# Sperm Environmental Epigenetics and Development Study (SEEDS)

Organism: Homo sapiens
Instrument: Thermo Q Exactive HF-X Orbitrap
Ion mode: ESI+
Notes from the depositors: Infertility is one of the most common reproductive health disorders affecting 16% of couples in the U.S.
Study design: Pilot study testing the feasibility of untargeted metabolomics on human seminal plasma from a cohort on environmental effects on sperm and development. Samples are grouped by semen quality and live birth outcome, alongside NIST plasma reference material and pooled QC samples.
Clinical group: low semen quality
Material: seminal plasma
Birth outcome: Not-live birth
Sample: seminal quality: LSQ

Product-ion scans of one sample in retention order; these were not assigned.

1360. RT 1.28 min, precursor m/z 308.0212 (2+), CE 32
| m/z | rel. int. |
|---|---|
| 125.000 | 8 |
| 129.018 | 18 |
| 134.006 | 7 |
| 135.003 | 16 |
| 135.944 | 4 |
| 136.999 | 5 |
| 139.002 | 8 |
| 140.987 | 5 |
| 144.008 | 13 |
| 147.028 | 7 |
| 147.993 | 15 |
| 156.994 | 19 |
| 158.996 | 7 |
| 167.011 | 13 |
| 170.992 | 4 |
| 175.023 | 7 |
| 180.000 | 62 |
| 180.503 | 8 |
| 181.998 | 11 |
| 186.991 | 6 |
| 189.005 | 51 |
| 189.508 | 6 |
| 191.005 | 7 |
| 196.350 | 5 |
| 212.008 | 100 |
| 212.511 | 10 |
| 230.980 | 6 |
| 248.994 | 5 |

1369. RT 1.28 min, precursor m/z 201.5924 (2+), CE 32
| m/z | rel. int. |
|---|---|
| 56.050 | 47 |
| 58.065 | 21 |
| 84.044 | 29 |
| 107.049 | 4 |
| 110.072 | 72 |
| 136.075 | 14 |
| 156.077 | 100 |
| 157.080 | 5 |
| 166.062 | 5 |
| 184.134 | 5 |
| 228.114 | 6 |
| 273.135 | 6 |
| 299.115 | 14 |
| 301.129 | 14 |
| 319.137 | 8 |

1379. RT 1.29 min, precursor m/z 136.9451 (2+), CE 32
| m/z | rel. int. |
|---|---|
| 94.040 | 53 |
| 110.035 | 75 |
| 119.035 | 100 |

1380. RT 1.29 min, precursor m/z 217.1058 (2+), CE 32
| m/z | rel. int. |
|---|---|
| 70.065 | 7 |
| 84.044 | 100 |
| 84.081 | 5 |
| 102.055 | 9 |
| 116.071 | 18 |
| 143.579 | 6 |
| 170.915 | 8 |
| 175.119 | 27 |
| 188.925 | 9 |
| 195.076 | 4 |
| 198.981 | 12 |
| 199.095 | 19 |
| 217.103 | 14 |
| 269.125 | 4 |
| 286.150 | 45 |
| 287.150 | 6 |
| 304.161 | 21 |

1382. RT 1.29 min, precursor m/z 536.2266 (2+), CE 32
| m/z | rel. int. |
|---|---|
| 87.055 | 6 |
| 88.039 | 4 |
| 110.072 | 22 |
| 112.087 | 2 |
| 141.067 | 5 |
| 158.092 | 5 |
| 159.076 | 17 |
| 175.119 | 9 |
| 187.072 | 7 |
| 253.092 | 5 |
| 276.168 | 3 |
| 328.662 | 9 |
| 386.178 | 3 |
| 387.198 | 3 |
| 404.227 | 11 |
| 443.196 | 8 |
| 443.700 | 3 |
| 478.714 | 7 |
| 479.211 | 3 |
| 483.705 | 3 |
| 484.205 | 4 |
| 519.251 | 11 |
| 527.221 | 6 |
| 527.713 | 12 |
| 528.219 | 5 |
| 536.227 | 100 |
| 656.314 | 8 |
| 771.347 | 4 |

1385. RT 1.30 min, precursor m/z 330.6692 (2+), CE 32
| m/z | rel. int. |
|---|---|
| 70.029 | 13 |
| 72.081 | 62 |
| 84.044 | 10 |
| 84.081 | 30 |
| 87.055 | 54 |
| 88.039 | 65 |
| 101.071 | 16 |
| 110.024 | 12 |
| 127.050 | 15 |
| 129.102 | 100 |
| 134.045 | 14 |
| 139.086 | 14 |
| 144.077 | 16 |
| 167.082 | 18 |
| 172.072 | 25 |
| 209.092 | 45 |
| 226.119 | 24 |
| 237.087 | 18 |
| 239.150 | 25 |
| 240.134 | 37 |
| 262.139 | 23 |
| 270.127 | 17 |
| 313.643 | 21 |
| 321.664 | 10 |
| 372.188 | 19 |
| 373.172 | 42 |
| 390.199 | 20 |
| 556.273 | 13 |

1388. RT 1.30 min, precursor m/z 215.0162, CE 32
| m/z | rel. int. |
|---|---|
| 72.081 | 4 |
| 215.017 | 100 |

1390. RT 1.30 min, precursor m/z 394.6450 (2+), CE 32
| m/z | rel. int. |
|---|---|
| 60.045 | 63 |
| 70.066 | 8 |
| 84.045 | 17 |
| 84.081 | 9 |
| 89.940 | 12 |
| 102.055 | 12 |
| 105.936 | 7 |
| 110.072 | 12 |
| 116.071 | 9 |
| 129.067 | 7 |
| 137.046 | 8 |
| 145.966 | 13 |
| 153.067 | 7 |
| 157.061 | 10 |
| 158.093 | 8 |
| 161.962 | 19 |
| 171.076 | 14 |
| 173.963 | 8 |
| 175.119 | 23 |
| 181.062 | 9 |
| 187.941 | 9 |
| 304.163 | 23 |
| 330.654 | 7 |
| 336.650 | 14 |
| 345.656 | 100 |
| 346.157 | 26 |
| 433.206 | 17 |
| 631.262 | 22 |

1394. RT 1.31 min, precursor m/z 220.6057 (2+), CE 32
| m/z | rel. int. |
|---|---|
| 83.060 | 4 |
| 110.072 | 100 |
| 120.081 | 5 |
| 130.050 | 5 |
| 156.077 | 30 |
| 197.603 | 23 |
| 198.105 | 4 |
| 202.070 | 5 |
| 220.606 | 15 |
| 257.140 | 10 |
| 285.134 | 6 |
| 303.145 | 7 |

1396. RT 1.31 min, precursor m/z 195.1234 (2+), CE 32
| m/z | rel. int. |
|---|---|
| 69.070 | 11 |
| 84.045 | 12 |
| 84.081 | 29 |
| 86.096 | 100 |
| 102.055 | 6 |
| 121.041 | 5 |
| 125.071 | 20 |
| 129.102 | 49 |
| 130.086 | 19 |
| 147.113 | 17 |
| 152.072 | 5 |
| 153.065 | 6 |
| 157.098 | 6 |
| 167.087 | 4 |
| 175.119 | 17 |
| 222.124 | 4 |
| 240.134 | 7 |
| 241.120 | 4 |
| 258.145 | 31 |
| 276.158 | 6 |

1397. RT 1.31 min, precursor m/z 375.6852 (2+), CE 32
| m/z | rel. int. |
|---|---|
| 60.045 | 79 |
| 72.081 | 10 |
| 84.044 | 47 |
| 84.081 | 93 |
| 88.039 | 15 |
| 101.071 | 14 |
| 106.050 | 100 |
| 110.071 | 14 |
| 129.102 | 35 |
| 153.103 | 10 |
| 156.078 | 10 |
| 157.061 | 23 |
| 175.071 | 24 |
| 187.108 | 11 |
| 193.082 | 40 |
| 195.086 | 12 |
| 216.097 | 10 |
| 226.119 | 14 |
| 244.129 | 14 |
| 270.644 | 10 |
| 343.197 | 15 |
| 349.161 | 17 |
| 349.655 | 10 |
| 357.674 | 19 |
| 358.165 | 24 |
| 366.681 | 13 |
| 430.230 | 10 |
| 558.287 | 11 |

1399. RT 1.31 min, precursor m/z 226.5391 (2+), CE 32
| m/z | rel. int. |
|---|---|
| 60.045 | 15 |
| 72.081 | 32 |
| 84.044 | 29 |
| 98.975 | 9 |
| 99.055 | 22 |
| 102.055 | 15 |
| 116.071 | 25 |
| 126.055 | 25 |
| 127.050 | 51 |
| 130.526 | 18 |
| 139.050 | 55 |
| 139.531 | 31 |
| 143.001 | 9 |
| 164.082 | 17 |
| 167.045 | 40 |
| 180.077 | 16 |
| 181.061 | 16 |
| 182.093 | 8 |
| 185.526 | 11 |
| 192.982 | 8 |
| 194.532 | 13 |
| 208.106 | 11 |
| 209.056 | 92 |
| 210.990 | 14 |
| 228.042 | 64 |
| 228.999 | 100 |
| 230.004 | 11 |
| 248.992 | 9 |

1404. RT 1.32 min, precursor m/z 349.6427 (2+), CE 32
| m/z | rel. int. |
|---|---|
| 84.081 | 19 |
| 110.071 | 4 |
| 196.565 | 5 |
| 205.079 | 29 |
| 205.574 | 8 |
| 219.076 | 12 |
| 227.589 | 26 |
| 228.086 | 5 |
| 260.613 | 5 |
| 274.117 | 5 |
| 274.610 | 15 |
| 275.108 | 9 |
| 283.124 | 100 |
| 283.619 | 69 |
| 284.117 | 14 |
| 291.639 | 5 |
| 292.129 | 47 |
| 292.631 | 10 |
| 304.645 | 5 |
| 305.140 | 5 |
| 331.632 | 6 |
| 340.639 | 5 |
| 341.131 | 9 |
| 349.643 | 85 |

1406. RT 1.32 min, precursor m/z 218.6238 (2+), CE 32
| m/z | rel. int. |
|---|---|
| 72.081 | 4 |
| 84.044 | 8 |
| 84.081 | 100 |
| 85.028 | 5 |
| 85.084 | 4 |
| 116.070 | 6 |
| 117.075 | 7 |
| 126.056 | 8 |
| 129.102 | 22 |
| 147.114 | 8 |
| 183.912 | 6 |
| 201.123 | 31 |

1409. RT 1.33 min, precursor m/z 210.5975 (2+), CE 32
| m/z | rel. int. |
|---|---|
| 56.050 | 25 |
| 58.065 | 8 |
| 74.060 | 44 |
| 84.045 | 20 |
| 110.071 | 44 |
| 129.019 | 5 |
| 136.076 | 10 |
| 144.997 | 8 |
| 156.077 | 100 |
| 157.079 | 5 |
| 175.024 | 4 |
| 273.134 | 5 |
| 299.118 | 6 |
| 301.130 | 19 |
| 302.118 | 6 |
| 319.139 | 17 |
| 320.146 | 5 |

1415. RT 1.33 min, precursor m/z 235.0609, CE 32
| m/z | rel. int. |
|---|---|
| 217.050 | 4 |
| 235.061 | 100 |

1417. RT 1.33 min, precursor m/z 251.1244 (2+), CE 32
| m/z | rel. int. |
|---|---|
| 70.065 | 100 |
| 88.039 | 14 |
| 116.071 | 41 |
| 158.978 | 9 |
| 176.989 | 8 |
| 213.089 | 6 |
| 215.005 | 9 |
| 233.015 | 29 |
| 255.108 | 28 |
| 272.135 | 25 |
| 315.179 | 8 |
| 358.184 | 8 |
| 386.178 | 21 |
| 387.163 | 32 |
| 397.180 | 4 |

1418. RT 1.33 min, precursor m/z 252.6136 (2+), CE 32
| m/z | rel. int. |
|---|---|
| 70.065 | 8 |
| 72.081 | 20 |
| 84.044 | 68 |
| 86.096 | 7 |
| 102.055 | 18 |
| 107.050 | 9 |
| 110.072 | 42 |
| 116.070 | 6 |
| 122.071 | 13 |
| 130.050 | 36 |
| 136.076 | 27 |
| 150.066 | 8 |
| 155.042 | 7 |
| 156.077 | 18 |
| 167.093 | 30 |
| 178.061 | 27 |
| 195.088 | 100 |
| 196.089 | 6 |
| 230.104 | 5 |
| 234.016 | 5 |
| 234.096 | 4 |
| 235.120 | 15 |
| 261.100 | 4 |
| 275.125 | 8 |
| 340.139 | 10 |
| 358.151 | 22 |
| 359.151 | 6 |
| 375.177 | 7 |

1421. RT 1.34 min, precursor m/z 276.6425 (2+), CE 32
| m/z | rel. int. |
|---|---|
| 84.044 | 94 |
| 84.081 | 73 |
| 84.960 | 17 |
| 87.055 | 17 |
| 102.055 | 27 |
| 107.049 | 16 |
| 110.072 | 16 |
| 124.991 | 45 |
| 126.091 | 17 |
| 129.102 | 52 |
| 130.050 | 100 |
| 130.084 | 12 |
| 143.002 | 43 |
| 147.076 | 22 |
| 147.113 | 14 |
| 148.060 | 52 |
| 161.012 | 17 |
| 205.002 | 31 |
| 211.071 | 17 |
| 223.013 | 19 |
| 230.099 | 18 |
| 241.081 | 62 |
| 248.991 | 39 |
| 258.088 | 14 |
| 258.151 | 20 |
| 259.089 | 71 |
| 259.617 | 18 |
| 266.999 | 14 |

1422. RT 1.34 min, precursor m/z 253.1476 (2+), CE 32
| m/z | rel. int. |
|---|---|
| 56.050 | 6 |
| 72.081 | 30 |
| 84.044 | 71 |
| 85.028 | 4 |
| 86.096 | 8 |
| 102.055 | 18 |
| 107.049 | 9 |
| 110.072 | 52 |
| 116.071 | 4 |
| 122.071 | 14 |
| 130.050 | 35 |
| 136.076 | 28 |
| 150.066 | 7 |
| 156.077 | 29 |
| 166.061 | 6 |
| 167.093 | 29 |
| 178.061 | 33 |
| 195.088 | 100 |
| 196.091 | 8 |
| 235.120 | 18 |
| 251.150 | 6 |
| 261.100 | 5 |
| 275.126 | 12 |
| 340.142 | 9 |
| 358.151 | 25 |
| 375.177 | 7 |

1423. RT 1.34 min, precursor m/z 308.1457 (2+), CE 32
| m/z | rel. int. |
|---|---|
| 70.029 | 6 |
| 70.065 | 100 |
| 87.055 | 28 |
| 88.039 | 28 |
| 98.024 | 5 |
| 112.087 | 8 |
| 116.071 | 56 |
| 130.050 | 13 |
| 161.045 | 17 |
| 179.056 | 18 |
| 196.060 | 10 |
| 251.107 | 6 |
| 255.107 | 6 |
| 270.113 | 7 |
| 282.607 | 7 |
| 289.990 | 9 |
| 291.114 | 6 |
| 327.141 | 7 |
| 352.125 | 8 |
| 386.205 | 10 |
| 441.182 | 5 |
| 442.171 | 9 |
| 466.171 | 7 |
| 467.155 | 9 |
| 484.189 | 5 |
| 500.215 | 7 |
| 501.221 | 18 |
| 511.224 | 9 |

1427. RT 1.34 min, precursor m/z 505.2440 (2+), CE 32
| m/z | rel. int. |
|---|---|
| 84.045 | 6 |
| 84.081 | 4 |
| 110.072 | 18 |
| 129.102 | 6 |
| 159.077 | 17 |
| 195.088 | 12 |
| 196.090 | 6 |
| 270.108 | 7 |
| 359.152 | 4 |
| 404.216 | 6 |
| 412.726 | 4 |
| 431.274 | 8 |
| 474.243 | 5 |
| 474.740 | 6 |
| 483.250 | 100 |
| 483.751 | 44 |
| 568.332 | 9 |

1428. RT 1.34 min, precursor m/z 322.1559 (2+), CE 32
| m/z | rel. int. |
|---|---|
| 72.081 | 16 |
| 84.044 | 43 |
| 84.081 | 29 |
| 88.040 | 17 |
| 96.044 | 8 |
| 101.071 | 8 |
| 110.071 | 49 |
| 114.055 | 21 |
| 129.102 | 34 |
| 130.050 | 100 |
| 136.040 | 8 |
| 159.077 | 14 |
| 173.985 | 10 |
| 197.104 | 7 |
| 215.995 | 26 |
| 221.101 | 9 |
| 226.119 | 17 |
| 240.137 | 10 |
| 269.811 | 17 |
| 284.669 | 14 |
| 310.823 | 12 |
| 316.500 | 7 |
| 316.827 | 11 |
| 339.691 | 11 |
| 340.187 | 12 |
| 373.171 | 10 |
| 404.215 | 13 |
| 431.273 | 13 |

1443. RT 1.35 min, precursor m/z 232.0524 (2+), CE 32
| m/z | rel. int. |
|---|---|
| 84.960 | 7 |
| 106.050 | 9 |
| 126.017 | 22 |
| 134.976 | 23 |
| 135.012 | 21 |
| 140.002 | 14 |
| 143.982 | 19 |
| 153.985 | 7 |
| 156.001 | 11 |
| 158.980 | 10 |
| 159.047 | 71 |
| 162.990 | 10 |
| 165.006 | 7 |
| 167.996 | 24 |
| 171.995 | 8 |
| 177.023 | 10 |
| 177.058 | 30 |
| 184.013 | 23 |
| 186.005 | 28 |
| 193.019 | 11 |
| 196.032 | 21 |
| 205.037 | 96 |
| 205.537 | 19 |
| 214.042 | 100 |
| 214.543 | 21 |
| 215.005 | 15 |
| 223.048 | 16 |
| 251.026 | 59 |

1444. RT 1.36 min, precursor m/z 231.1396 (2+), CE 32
| m/z | rel. int. |
|---|---|
| 60.045 | 45 |
| 69.070 | 11 |
| 84.081 | 23 |
| 86.096 | 36 |
| 87.056 | 14 |
| 88.039 | 12 |
| 106.050 | 100 |
| 126.017 | 11 |
| 129.102 | 31 |
| 134.976 | 13 |
| 135.012 | 11 |
| 143.982 | 14 |
| 147.594 | 13 |
| 159.047 | 45 |
| 177.059 | 17 |
| 184.013 | 16 |
| 184.105 | 22 |
| 186.007 | 17 |
| 201.621 | 17 |
| 205.036 | 56 |
| 209.093 | 41 |
| 214.042 | 55 |
| 226.119 | 12 |
| 233.016 | 21 |
| 251.026 | 28 |
| 252.171 | 17 |
| 280.166 | 36 |
| 322.177 | 14 |

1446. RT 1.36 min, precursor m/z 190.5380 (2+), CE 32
| m/z | rel. int. |
|---|---|
| 84.044 | 53 |
| 96.996 | 6 |
| 102.055 | 6 |
| 104.994 | 4 |
| 110.024 | 5 |
| 111.012 | 6 |
| 113.999 | 5 |
| 117.012 | 5 |
| 126.017 | 25 |
| 130.050 | 95 |
| 131.017 | 10 |
| 131.053 | 6 |
| 135.023 | 16 |
| 144.959 | 5 |
| 149.027 | 4 |
| 156.030 | 6 |
| 158.982 | 9 |
| 159.047 | 100 |
| 176.990 | 14 |
| 177.058 | 24 |
| 194.999 | 7 |
| 215.004 | 10 |
| 233.016 | 47 |
| 234.019 | 5 |
| 251.026 | 68 |
| 252.029 | 6 |
| 269.039 | 7 |

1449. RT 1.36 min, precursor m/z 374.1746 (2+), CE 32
| m/z | rel. int. |
|---|---|
| 84.044 | 24 |
| 84.081 | 30 |
| 88.040 | 17 |
| 101.071 | 19 |
| 102.056 | 6 |
| 110.071 | 33 |
| 129.102 | 51 |
| 130.050 | 39 |
| 136.076 | 72 |
| 147.077 | 59 |
| 167.091 | 14 |
| 178.061 | 11 |
| 184.108 | 8 |
| 195.088 | 37 |
| 209.092 | 11 |
| 226.119 | 8 |
| 308.148 | 8 |
| 310.140 | 24 |
| 316.662 | 18 |
| 358.151 | 13 |
| 365.168 | 6 |
| 365.663 | 19 |
| 366.160 | 8 |
| 374.174 | 100 |
| 410.212 | 6 |
| 438.210 | 16 |
| 504.225 | 14 |
| 601.275 | 7 |

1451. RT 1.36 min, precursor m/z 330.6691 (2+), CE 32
| m/z | rel. int. |
|---|---|
| 70.029 | 12 |
| 72.081 | 52 |
| 84.081 | 20 |
| 87.055 | 33 |
| 88.039 | 38 |
| 101.070 | 10 |
| 110.024 | 8 |
| 118.086 | 41 |
| 127.050 | 9 |
| 129.102 | 65 |
| 139.086 | 9 |
| 166.072 | 100 |
| 167.082 | 10 |
| 172.072 | 13 |
| 209.092 | 36 |
| 226.119 | 21 |
| 237.087 | 16 |
| 239.152 | 21 |
| 240.134 | 28 |
| 254.114 | 7 |
| 262.139 | 18 |
| 270.125 | 14 |
| 271.140 | 10 |
| 313.642 | 14 |
| 372.186 | 14 |
| 373.175 | 32 |
| 390.197 | 18 |
| 556.269 | 18 |

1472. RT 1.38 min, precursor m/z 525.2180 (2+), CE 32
| m/z | rel. int. |
|---|---|
| 84.045 | 7 |
| 84.081 | 20 |
| 102.055 | 5 |
| 110.072 | 51 |
| 129.103 | 22 |
| 159.076 | 21 |
| 167.093 | 6 |
| 178.061 | 5 |
| 195.087 | 12 |
| 266.163 | 4 |
| 270.110 | 8 |
| 276.157 | 6 |
| 330.994 | 9 |
| 349.002 | 6 |
| 350.664 | 5 |
| 424.187 | 5 |
| 429.696 | 12 |
| 430.199 | 6 |
| 494.223 | 11 |
| 503.224 | 100 |
| 503.722 | 40 |

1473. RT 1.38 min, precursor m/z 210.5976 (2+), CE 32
| m/z | rel. int. |
|---|---|
| 56.050 | 28 |
| 58.065 | 8 |
| 74.060 | 50 |
| 84.044 | 22 |
| 110.072 | 49 |
| 129.019 | 9 |
| 130.982 | 6 |
| 136.075 | 12 |
| 144.998 | 18 |
| 147.029 | 5 |
| 156.077 | 100 |
| 157.080 | 6 |
| 164.071 | 29 |
| 166.060 | 5 |
| 167.117 | 6 |
| 168.926 | 12 |
| 174.973 | 7 |
| 182.080 | 5 |
| 183.912 | 15 |
| 186.935 | 7 |
| 194.045 | 7 |
| 196.008 | 11 |
| 196.920 | 5 |
| 229.000 | 10 |
| 273.135 | 6 |
| 299.113 | 7 |
| 301.129 | 19 |
| 319.139 | 20 |
